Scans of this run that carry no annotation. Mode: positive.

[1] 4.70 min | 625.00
m/z            интенсивность
317.194        100
562.394        97
465.267        75
391.230        41
556.218        38
149.024        37
331.173        31
563.396        30
177.103        30
269.082        29
305.100        26
114.092        24
479.246        23
466.271        15
318.197        15
112.112        13
337.210        12
621.384        12
557.221        11
195.113        11
214.125        11
609.222        11
95.024         10
207.066        10
200.071        9
405.209        7
392.234        7
362.240        7
364.256        7
296.201        7
365.193        6
436.279        6
540.414        6
255.067        6
535.346        5
84.960         5

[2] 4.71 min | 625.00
m/z            интенсивность
317.194        100
562.394        63
465.267        55
149.024        42
177.103        38
391.230        35
331.173        34
305.100        29
556.219        25
114.092        24
269.082        21
563.396        18
479.247        18
200.071        16
337.210        15
318.198        15
195.113        14
95.024         13
112.112        13
466.271        12
207.066        10
214.125        10
255.066        9
436.279        7
557.221        7
296.201        7
392.235        7
365.194        7
405.209        6
277.192        6
567.299        6
247.058        6
224.143        5
609.223        5
623.237        5
121.030        5

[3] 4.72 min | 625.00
m/z            интенсивность
317.194        100
177.103        46
149.024        46
562.394        45
465.267        35
331.173        34
391.230        31
305.100        28
114.092        26
200.071        24
337.210        20
195.113        17
95.024         17
318.197        15
269.081        15
563.396        14
479.246        14
255.066        13
556.219        13
112.112        13
207.066        12
214.124        11
184.114        10
436.278        9
200.144        8
567.298        8
466.271        7
277.191        7
224.143        7
623.236        7
365.193        7
296.201        6
405.209        6
392.234        6
156.082        6
185.119        6

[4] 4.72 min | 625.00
m/z            интенсивность
317.194        100
177.103        49
149.024        46
562.393        42
331.173        35
200.071        32
114.092        31
337.210        30
305.100        28
391.230        26
184.113        24
255.066        21
465.268        21
200.143        19
195.113        18
95.024         17
318.197        15
112.112        14
436.279        14
563.395        13
207.065        13
185.119        13
214.125        13
479.246        10
623.237        10
269.082        10
567.299        9
224.143        8
365.192        7
277.191        7
296.201        7
156.081        7
449.237        6
338.213        6
556.218        5
459.170        5

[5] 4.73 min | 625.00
m/z            интенсивность
317.194        100
562.393        59
149.024        48
184.113        47
200.071        44
177.102        43
337.210        40
200.144        38
114.092        36
331.173        34
255.066        33
305.100        31
185.119        27
391.230        23
214.124        22
436.279        19
563.396        19
623.237        17
195.113        15
112.112        15
207.066        14
95.024         14
318.197        14
296.202        13
567.298        12
465.267        11
156.081        10
365.195        10
269.081        9
277.192        7
224.143        7
322.248        7
479.246        7
157.089        7
199.099        7
561.362        6

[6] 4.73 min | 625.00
m/z            интенсивность
317.193        100
562.393        94
184.112        80
200.143        60
200.071        59
185.119        45
149.023        44
255.066        42
114.092        41
337.210        39
214.123        38
177.103        30
331.173        29
305.100        29
563.396        29
296.201        23
391.230        21
623.237        19
436.278        18
112.112        16
156.081        15
567.298        15
318.197        15
365.193        14
199.099        12
157.089        12
207.066        12
195.113        11
201.147        10
95.024         9
269.081        9
449.238        9
128.064        8
201.075        8
375.198        7
561.361        7

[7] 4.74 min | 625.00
m/z            интенсивность
562.394        100
317.193        96
184.113        92
200.071        77
200.144        72
185.119        52
214.124        47
255.066        43
149.024        36
114.092        35
563.396        31
296.201        30
331.172        29
337.210        26
305.100        23
156.082        19
112.112        18
391.231        18
623.238        16
177.103        16
567.299        15
365.193        15
199.099        14
157.089        14
318.197        13
436.279        13
201.074        11
269.082        11
201.147        10
128.064        9
509.294        9
207.066        9
449.238        9
375.199        8
523.272        8
212.144        7

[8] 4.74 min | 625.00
m/z            интенсивность
200.071        100
317.194        94
562.394        81
184.112        72
200.144        58
185.119        42
214.123        36
255.066        31
114.091        29
331.173        26
296.201        26
563.396        24
149.024        23
156.081        20
365.194        18
318.197        15
391.230        14
112.112        14
201.074        13
337.210        13
305.100        13
509.294        12
199.099        11
623.236        11
567.298        11
157.088        11
375.200        10
362.242        9
128.064        9
201.147        9
269.081        9
449.238        9
463.325        9
177.103        8
523.274        8
207.066        7

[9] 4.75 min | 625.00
m/z            интенсивность
200.071        100
317.193        80
562.393        54
184.112        39
200.143        32
331.173        25
114.091        23
185.119        22
214.123        22
563.394        16
365.194        16
255.066        16
156.081        16
509.293        14
296.201        14
112.112        14
149.024        14
201.074        13
318.197        12
463.324        11
362.241        11
391.229        10
350.242        10
623.236        9
375.199        8
128.064        8
523.272        8
567.298        8
435.257        7
449.237        7
157.088        7
154.066        6
199.099        6
305.099        6
269.081        6
212.143        6

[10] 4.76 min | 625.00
m/z            интенсивность
200.071        100
317.194        84
562.393        57
331.173        32
114.091        23
184.113        22
509.293        21
200.143        19
365.194        17
563.396        16
362.241        16
463.325        16
350.241        15
112.112        15
149.024        14
201.074        13
156.081        13
185.119        12
435.256        12
214.124        12
318.198        12
623.236        12
523.272        10
255.066        10
375.198        10
449.240        9
567.299        9
553.318        8
296.201        8
427.142        8
539.303        8
391.230        8
154.066        8
212.143        6
210.149        6
207.066        6

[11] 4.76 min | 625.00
m/z            интенсивность
200.071        100
317.194        100
562.393        85
331.173        43
509.293        36
114.092        33
463.325        28
350.242        27
563.396        27
362.241        26
435.257        24
623.238        20
112.113        20
149.023        19
365.193        19
523.273        16
539.303        16
318.197        15
184.113        14
201.074        13
375.199        13
427.143        13
553.318        12
156.081        12
200.143        12
567.298        12
449.239        11
535.347        10
212.144        10
133.087        9
269.082        9
210.150        9
154.066        8
561.361        8
207.066        8
128.065        8

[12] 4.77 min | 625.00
m/z            интенсивность
562.394        100
317.194        84
200.071        58
509.294        46
331.173        40
463.326        37
350.242        34
114.092        33
563.396        30
435.257        29
362.241        24
149.024        19
539.303        19
523.273        18
112.112        18
623.237        16
427.143        15
535.346        15
365.193        13
318.197        13
375.198        12
567.299        12
133.087        11
510.297        10
210.149        9
212.143        9
464.329        9
453.175        9
207.066        8
553.318        8
269.082        8
561.362        8
525.286        7
196.170        7
201.075        7
443.226        7

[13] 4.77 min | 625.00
m/z            интенсивность
562.393        100
317.194        59
509.293        45
463.325        35
331.173        30
563.396        30
114.092        29
435.257        28
350.242        27
200.071        24
539.303        21
535.346        18
523.272        17
112.112        16
427.142        15
362.241        14
149.023        13
133.086        11
375.200        11
510.297        10
318.198        9
269.082        9
567.297        9
464.328        8
365.194        8
449.238        8
362.190        8
525.282        8
623.237        8
443.225        7
210.149        7
207.066        7
212.142        6
453.174        6
569.313        6
351.245        5

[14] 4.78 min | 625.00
m/z            интенсивность
562.394        100
317.194        46
509.293        39
563.396        30
463.325        27
435.257        26
539.303        25
114.092        25
331.173        21
523.272        19
350.241        17
427.142        16
535.346        16
269.081        14
112.112        13
133.086        11
149.024        9
375.199        9
362.191        9
567.299        9
510.297        9
200.071        9
525.282        8
362.241        8
318.197        7
449.239        7
210.149        7
569.313        7
464.328        6
443.226        6
365.194        6
207.065        6
89.060         6
436.262        6
100.113        6
540.307        5

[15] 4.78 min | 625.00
m/z            интенсивность
562.394        100
317.194        36
563.396        31
509.293        26
435.257        21
269.081        21
539.303        19
114.092        18
523.273        17
331.173        14
463.325        13
427.142        12
112.113        10
362.192        9
535.346        9
350.242        9
133.086        8
375.199        7
567.298        7
525.285        7
569.314        6
210.149        6
149.024        5
449.239        5
564.399        5
212.143        5
540.412        5
510.296        5
318.197        5
365.193        5
130.123        4
89.060         4
177.112        4
207.066        4
436.260        4
540.307        4

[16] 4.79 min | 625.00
m/z            интенсивность
562.393        100
563.396        30
317.193        25
269.081        25
509.293        18
435.256        17
114.092        13
523.272        13
331.173        10
539.302        9
362.191        8
133.087        8
112.113        7
427.143        6
463.324        6
569.314        6
525.283        6
375.199        6
564.399        5
540.412        5
535.347        5
212.142        5
567.298        5
209.201        5
210.148        4
89.060         4
270.084        4
130.123        4
510.297        4
449.236        4
177.112        4
149.024        4
436.260        4
365.193        3
318.196        3
450.294        3

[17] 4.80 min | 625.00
m/z            интенсивность
562.394        100
563.397        31
269.081        27
435.257        17
317.194        15
509.293        15
523.273        10
114.092        10
362.191        9
133.086        8
209.202        7
331.173        6
525.286        6
564.399        6
569.314        5
540.412        5
112.113        5
270.085        5
450.293        4
212.143        4
210.149        4
89.060         4
375.199        4
177.112        4
130.123        4
365.193        4
539.304        3
436.261        3
182.154        3
100.077        3
510.297        3
562.634        3
312.179        3
128.068        3
362.692        3
481.262        3

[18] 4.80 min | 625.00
m/z            интенсивность
562.393        100
563.396        30
269.081        30
435.257        18
509.293        17
209.201        11
317.193        10
362.191        9
114.092        9
523.273        8
133.086        8
525.285        6
450.293        6
540.411        6
569.314        5
564.399        5
270.085        5
331.173        5
100.076        5
112.112        4
182.154        4
365.193        4
127.123        4
210.149        4
89.060         4
130.123        4
375.199        4
312.179        4
436.261        4
510.295        4
177.112        4
562.633        3
212.141        3
128.068        3
362.693        3
111.045        3

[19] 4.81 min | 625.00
m/z            интенсивность
562.394        100
269.081        38
563.397        31
435.257        22
509.293        19
209.202        19
114.092        10
450.293        9
317.194        8
523.273        8
362.191        7
133.087        7
127.123        7
182.154        7
270.085        6
100.076        6
365.194        6
540.413        6
564.400        5
525.285        5
312.179        5
210.149        5
112.113        5
569.314        5
130.123        4
510.297        4
436.261        4
331.173        4
111.045        4
375.199        4
128.069        4
250.142        4
535.347        3
89.060         3
149.024        3
177.112        3

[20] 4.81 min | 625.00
m/z            интенсивность
562.393        100
269.081        58
209.201        34
563.396        30
435.256        28
509.293        24
450.293        14
127.123        12
114.092        12
100.076        10
270.085        10
182.154        10
523.273        9
365.193        8
317.193        8
210.149        6
535.346        6
250.142        6
133.087        6
111.045        6
112.112        6
362.190        6
436.260        6
549.362        5
128.069        5
564.399        5
312.179        5
510.296        5
375.199        5
540.411        5
210.204        5
453.174        5
149.023        4
305.157        4
449.238        4
525.283        4

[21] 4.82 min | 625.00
m/z            интенсивность
269.081        100
562.394        92
209.201        55
435.257        35
509.293        34
563.397        28
450.293        24
127.123        20
270.085        17
114.092        14
100.076        14
182.154        13
523.272        11
365.193        11
317.193        9
535.346        9
250.142        9
210.205        9
210.149        8
549.363        8
111.044        8
240.139        7
436.261        7
375.199        7
510.295        7
112.112        7
128.070        7
443.138        6
449.240        6
149.024        6
453.173        5
145.076        5
255.065        5
564.399        5
451.295        5
463.325        5

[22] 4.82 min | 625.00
m/z            интенсивность
269.081        100
562.394        58
209.201        57
509.293        33
450.293        29
435.257        29
127.123        21
563.396        18
270.084        18
114.092        13
100.076        10
240.139        10
182.154        10
365.193        9
443.137        9
523.272        9
210.204        9
510.296        7
317.194        7
451.296        7
549.361        6
250.142        6
112.112        6
210.149        6
535.346        6
375.199        6
145.076        6
111.044        6
149.023        6
463.325        6
436.261        6
128.070        5
453.115        5
255.065        5
258.149        5
142.066        5

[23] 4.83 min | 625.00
m/z            интенсивность
269.081        100
209.202        69
562.394        62
509.293        47
450.294        42
435.257        30
127.123        25
563.397        18
270.085        17
114.092        14
443.137        13
510.297        10
523.272        10
210.205        10
365.193        10
451.296        10
240.139        10
145.076        8
463.325        8
100.076        7
375.199        7
149.024        7
118.066        7
182.154        7
436.261        6
549.363        6
112.113        6
142.066        6
210.149        6
453.116        6
258.149        6
449.241        5
227.156        5
255.066        5
228.160        5
317.193        5

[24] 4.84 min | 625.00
m/z            интенсивность
269.081        100
209.202        100
562.393        97
509.293        77
450.294        58
435.257        41
127.123        37
563.396        30
443.137        21
114.092        21
523.272        18
365.193        16
270.084        16
510.296        16
210.205        15
145.076        14
451.297        13
118.065        12
463.325        11
149.023        11
240.138        11
375.199        9
112.112        8
227.155        8
436.260        8
350.242        8
149.108        8
228.160        8
549.363        7
210.149        7
449.240        7
214.124        6
182.155        6
258.150        6
255.065        6
100.076        5

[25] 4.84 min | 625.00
m/z            интенсивность
562.394        100
209.202        86
509.294        63
269.082        49
450.294        40
435.257        36
127.123        32
563.397        30
443.138        23
523.273        19
114.092        18
365.194        18
510.297        14
210.205        13
145.076        12
350.242        10
118.065        9
451.296        9
463.325        9
361.219        8
149.024        8
375.199        8
112.113        8
270.085        8
436.263        7
149.107        7
227.156        7
214.124        6
243.163        6
549.362        6
228.160        6
540.413        5
449.239        5
210.150        5
564.398        5
240.139        5

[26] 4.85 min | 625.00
m/z            интенсивность
562.394        100
209.202        68
509.293        44
563.397        31
435.257        30
443.137        26
127.123        25
450.293        21
269.081        20
365.194        18
523.273        17
114.092        14
361.220        14
350.241        12
210.204        10
510.297        10
112.112        7
145.076        7
375.200        7
243.163        6
436.261        6
463.325        6
118.066        6
149.024        6
149.107        5
540.412        5
549.362        5
564.399        5
451.297        5
398.253        5
449.237        5
210.149        4
267.163        4
214.124        4
448.279        4
227.155        4

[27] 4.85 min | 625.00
m/z            интенсивность
562.394        100
209.202        48
509.293        31
563.397        30
435.257        27
443.137        26
361.220        21
127.123        18
365.194        15
523.273        14
350.242        12
114.091        12
450.293        10
269.082        8
243.163        7
510.297        7
210.205        7
112.112        7
375.199        6
267.163        6
436.262        6
540.412        6
398.254        5
564.399        5
549.362        5
463.325        5
210.150        4
449.236        4
149.024        4
416.264        4
145.076        4
444.141        4
362.225        4
448.279        4
307.152        3
185.084        3

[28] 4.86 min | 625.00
m/z            интенсивность
562.394        100
209.202        35
361.220        32
509.294        32
563.396        31
435.257        26
443.137        24
365.194        15
523.273        13
127.123        13
114.092        13
350.241        10
267.162        10
243.163        9
510.297        7
112.112        7
450.294        7
549.363        6
398.254        6
375.199        6
362.225        6
540.412        5
185.084        5
564.400        5
436.262        5
210.205        5
463.326        5
416.265        5
210.149        4
449.237        4
151.123        4
293.223        3
245.160        3
269.160        3
269.082        3
444.142        3

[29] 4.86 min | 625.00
m/z            интенсивность
562.394        100
361.220        53
509.294        46
563.397        30
209.202        27
435.257        27
443.138        18
365.194        17
267.163        16
523.273        15
114.092        15
233.202        12
243.163        12
510.297        10
127.123        10
151.123        10
450.294        10
362.225        9
185.084        9
112.112        9
549.363        8
350.242        8
463.325        8
375.200        7
398.253        7
69.045         6
436.262        6
416.265        6
540.413        6
564.399        5
269.160        5
449.236        5
293.223        5
210.150        5
161.085        4
245.160        4

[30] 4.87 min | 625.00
m/z            интенсивность
562.394        100
361.220        97
509.294        75
233.202        49
435.257        36
151.123        34
365.194        32
563.396        30
267.163        30
450.294        24
209.202        24
523.273        22
114.092        22
243.163        19
463.326        18
69.045         18
362.224        17
510.296        16
185.084        16
443.137        13
112.112        13
549.362        13
293.223        11
375.199        10
127.124        10
269.160        9
398.253        9
234.205        8
561.362        8
436.261        8
210.150        8
449.237        7
161.084        7
245.161        7
307.153        7
416.264        7

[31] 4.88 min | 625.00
m/z            интенсивность
361.220        100
233.202        99
509.293        71
151.123        62
562.392        55
450.293        39
365.193        38
435.256        31
69.045         30
267.163        30
463.324        25
114.092        21
523.272        20
243.163        17
362.224        17
234.205        17
185.084        16
563.394        16
510.297        16
112.112        14
209.202        13
561.361        11
549.362        10
269.160        10
293.223        10
451.297        10
375.198        10
307.152        8
161.084        8
436.261        7
366.197        7
210.149        7
449.237        7
149.024        7
245.160        7
464.328        6

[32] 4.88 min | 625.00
m/z            интенсивность
233.202        100
361.220        67
151.123        66
509.293        38
450.294        35
69.045         29
365.194        25
463.326        20
267.163        18
234.205        17
435.257        17
562.392        17
114.092        14
362.224        12
523.273        12
243.163        11
185.084        11
271.061        9
112.113        8
510.297        8
451.297        8
561.363        7
152.126        7
375.199        6
149.024        6
293.222        6
269.160        5
549.362        5
207.066        5
161.085        5
210.149        5
464.328        5
100.112        5
307.153        5
563.394        5
209.201        5

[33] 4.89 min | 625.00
m/z            интенсивность
233.202        100
151.123        68
361.220        55
450.294        34
69.045         30
509.294        20
234.205        19
463.326        18
365.194        16
267.163        14
271.061        12
435.257        11
114.092        11
362.225        9
523.273        8
451.297        8
185.085        8
243.163        7
152.126        7
305.220        7
112.113        6
562.389        6
207.066        6
149.024        5
375.199        5
100.112        5
210.149        4
464.328        4
269.161        4
561.363        4
229.051        4
510.297        4
161.086        4
105.034        3
549.362        3
297.218        3

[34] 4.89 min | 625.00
m/z            интенсивность
233.202        100
151.123        73
361.220        53
450.294        41
69.045         31
234.205        21
463.325        19
271.061        17
267.163        12
114.092        11
305.220        11
451.297        10
365.194        9
509.294        9
435.257        9
362.223        9
185.085        7
152.126        7
207.066        6
243.163        6
523.273        6
100.112        6
149.024        6
229.050        5
112.113        5
375.200        5
464.328        5
210.149        4
297.218        4
269.160        4
384.204        4
161.085        3
105.034        3
265.228        3
179.035        3
77.039         3

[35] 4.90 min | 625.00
m/z            интенсивность
233.202        100
151.123        76
361.220        56
450.294        54
69.045         33
271.061        23
234.205        22
463.325        20
305.220        16
267.163        14
451.297        13
114.092        13
362.224        9
185.085        8
152.126        8
229.050        8
100.112        8
435.257        7
207.066        7
365.194        6
149.024        6
243.163        5
464.329        5
375.199        5
112.113        5
384.205        5
297.218        5
210.149        4
269.160        4
265.228        4
179.035        4
509.294        4
523.272        4
272.064        3
83.086         3
283.238        3

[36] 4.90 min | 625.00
m/z            интенсивность
233.202        100
151.123        77
450.294        65
361.220        52
69.045         34
271.061        31
234.205        22
305.220        20
463.326        20
267.163        18
451.297        15
114.092        12
185.085        11
229.050        10
362.224        9
100.112        9
152.126        8
435.257        7
207.066        6
384.204        6
269.160        6
375.199        6
149.024        6
265.228        6
179.035        6
210.150        5
243.163        5
272.064        5
464.329        5
283.239        5
297.218        4
365.194        4
112.112        4
166.123        4
549.362        3
306.223        3

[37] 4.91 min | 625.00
m/z            интенсивность
233.202        100
151.123        81
450.294        59
361.220        48
69.045         37
271.061        30
234.205        23
305.220        22
267.163        22
463.326        17
451.298        13
185.085        13
114.092        10
229.050        10
100.112        9
152.126        8
362.224        8
269.161        7
384.204        7
265.228        6
375.199        6
435.257        6
207.066        5
210.149        5
179.035        5
149.024        5
272.064        5
283.239        5
243.163        4
549.362        4
464.329        4
187.082        4
553.319        4
166.123        4
268.167        4
306.224        4

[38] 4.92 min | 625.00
m/z            интенсивность
233.203        100
151.123        89
361.220        42
450.294        40
69.045         38
234.205        26
271.061        22
267.163        22
305.220        18
185.085        13
463.325        12
152.126        9
451.297        9
384.204        9
114.092        8
100.113        8
229.050        7
362.224        7
269.161        7
375.199        6
549.363        6
265.229        5
553.320        5
207.066        4
149.024        4
435.256        4
187.081        4
283.239        4
210.149        4
179.035        4
569.314        4
133.087        4
268.167        4
272.064        3
464.328        3
613.341        3

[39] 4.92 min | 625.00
m/z            интенсивность
233.203        100
151.124        85
69.045         39
361.220        35
234.205        30
450.294        22
267.163        16
271.060        12
305.220        11
185.084        9
152.127        9
384.204        9
463.325        7
549.362        7
114.092        6
375.199        6
362.223        6
100.112        5
451.297        5
269.160        5
553.319        4
229.050        4
569.312        4
265.228        3
133.086        3
384.707        3
613.340        3
207.066        3
149.024        3
83.086         3
583.330        3
235.208        3
187.081        3
268.166        3
283.239        3
210.149        3

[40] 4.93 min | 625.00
m/z            интенсивность
151.123        100
233.203        94
69.045         36
361.220        32
234.205        29
267.163        11
450.293        11
152.127        8
549.362        7
185.084        7
384.204        7
305.220        6
271.061        6
375.199        5
362.223        5
114.091        5
553.319        4
463.325        4
583.329        4
100.112        3
269.160        3
133.086        3
235.208        3
569.312        3
83.086         3
451.297        2
613.340        2
152.135        2
229.050        2
207.066        2
384.705        2
365.194        2

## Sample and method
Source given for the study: cover crops
Setting: hydroponic
Method: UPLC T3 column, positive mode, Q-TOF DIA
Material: root exudate
Project: CoverCrop RootExudates LCMS/MS DIA
Accession: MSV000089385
